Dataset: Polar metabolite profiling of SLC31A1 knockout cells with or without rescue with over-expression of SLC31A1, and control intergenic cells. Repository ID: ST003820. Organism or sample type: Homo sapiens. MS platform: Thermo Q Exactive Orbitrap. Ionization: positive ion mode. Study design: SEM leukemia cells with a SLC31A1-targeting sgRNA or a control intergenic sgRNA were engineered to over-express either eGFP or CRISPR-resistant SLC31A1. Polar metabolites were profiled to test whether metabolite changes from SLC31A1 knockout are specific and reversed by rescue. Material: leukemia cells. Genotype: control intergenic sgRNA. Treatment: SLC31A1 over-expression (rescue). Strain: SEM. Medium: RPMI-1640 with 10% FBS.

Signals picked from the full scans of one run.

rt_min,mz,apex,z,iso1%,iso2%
3.70,116.045,5.3e6,1,4,-
3.76,118.123,1.6e7,1,7,-
3.76,124.087,1.1e7,1,6,2
3.76,98.071,1.0e7,-,-,-
3.76,101.071,7.2e6,-,-,-
3.76,122.071,5.7e6,1,6,-
3.76,140.082,5.2e6,-,-,-
3.76,97.076,5.0e6,-,-,-
3.76,137.082,4.9e6,-,-,-
3.76,255.043,4.2e6,-,-,-
3.76,110.071,3.9e6,-,-,-
3.76,154.097,3.4e6,-,-,-
3.78,170.081,1.6e7,1,9,-
3.81,143.081,6.5e7,1,7,1
3.81,450.934,2.7e7,1,17,12
3.81,81.045,4.7e6,1,4,-
3.86,125.071,1.2e7,1,6,-
3.86,171.076,9.6e6,-,-,-
3.86,127.050,8.4e6,-,-,-
3.92,255.043,1.1e7,-,-,-
3.92,112.087,9.8e6,-,-,-
3.92,137.082,4.9e6,-,-,-
3.92,140.082,4.8e6,-,-,-
3.92,110.071,3.8e6,-,-,-
3.99,85.076,5.3e6,1,4,-
3.99,175.083,3.6e6,1,5,-
4.02,255.043,1.1e7,-,-,-
4.05,481.048,9.9e6,1,21,8
4.07,172.060,3.9e6,1,8,-
4.10,446.981,9.4e6,-,-,-
4.10,353.117,3.5e6,1,18,4
4.13,336.023,4.9e6,-,-,-
4.18,99.055,1.6e7,1,4,-
4.18,81.045,9.5e6,1,5,-
4.18,85.076,4.0e6,-,-,-
4.23,445.978,5.5e7,-,-,-
4.23,157.061,6.6e6,-,-,-
4.26,255.043,1.5e7,1,10,-
4.26,220.118,1.4e7,1,10,-
4.26,136.062,1.0e7,-,-,-
4.26,447.973,6.8e6,-,-,-
4.26,139.050,4.0e6,1,6,-
4.31,143.081,3.0e7,1,7,-
4.31,257.077,4.2e6,-,-,-
4.42,136.062,2.1e7,1,5,-
4.47,255.043,1.3e7,-,-,-
4.47,73.076,3.8e6,1,3,-
4.60,255.043,3.1e7,1,10,4
4.63,114.066,3.8e7,1,4,-
4.63,117.085,2.7e7,1,4,-
4.66,129.066,3.7e7,1,5,-
4.66,111.055,9.4e6,1,6,-
4.68,337.031,5.5e6,1,12,9
4.84,255.043,2.7e7,1,10,-
4.89,88.076,6.4e6,1,5,-
4.92,130.159,1.0e7,1,8,-
5.00,83.060,3.8e6,-,-,-
5.03,176.113,8.0e7,-,-,-
5.03,166.086,7.4e7,1,10,-
5.03,120.081,4.9e7,1,9,-
5.05,129.105,4.1e7,1,0,-
5.05,175.110,6.4e6,-,-,-
5.13,158.118,3.7e7,1,9,-
5.16,255.043,7.4e6,1,10,-
5.16,140.107,6.1e6,1,8,-
5.16,111.081,5.1e6,1,7,-
5.40,173.092,8.1e6,-,-,-
5.42,139.119,1.4e7,-,-,-
5.42,86.096,8.0e6,-,-,-
5.50,414.006,5.5e7,1,15,8
5.50,809.979,5.9e6,-,-,-
5.53,353.117,1.7e7,1,17,5
5.56,127.050,9.9e6,1,6,-
5.56,309.127,4.4e6,1,14,-
5.56,83.060,4.2e6,-,-,-
5.58,111.055,4.8e7,1,7,-
5.58,86.096,3.8e7,-,-,-
5.58,129.066,2.4e7,1,5,-
5.58,144.982,1.2e7,1,5,47
5.61,141.066,6.3e6,1,7,-
5.64,132.102,2.1e8,-,-,-
5.64,139.119,8.3e7,1,0,1
5.64,86.096,4.7e7,-,-,-
5.64,92.110,1.6e7,-,-,-
5.64,418.961,4.0e6,1,15,9
5.66,159.076,8.4e6,1,7,-
5.69,221.092,4.3e6,1,12,-
5.72,192.087,6.7e6,1,9,-
5.74,157.061,6.9e6,1,7,-
5.74,83.060,5.3e6,-,-,-
5.77,271.038,6.6e6,1,11,-
5.77,85.076,6.3e6,-,-,-
5.79,204.123,2.3e7,1,10,-
5.79,124.087,3.5e6,-,-,-
5.90,112.087,4.6e6,1,7,-
5.90,73.076,4.5e6,-,-,-
5.93,85.076,5.8e6,-,-,-
5.93,98.071,5.0e6,-,-,-
5.93,118.091,4.0e6,-,-,-
5.98,162.076,5.7e6,1,7,-
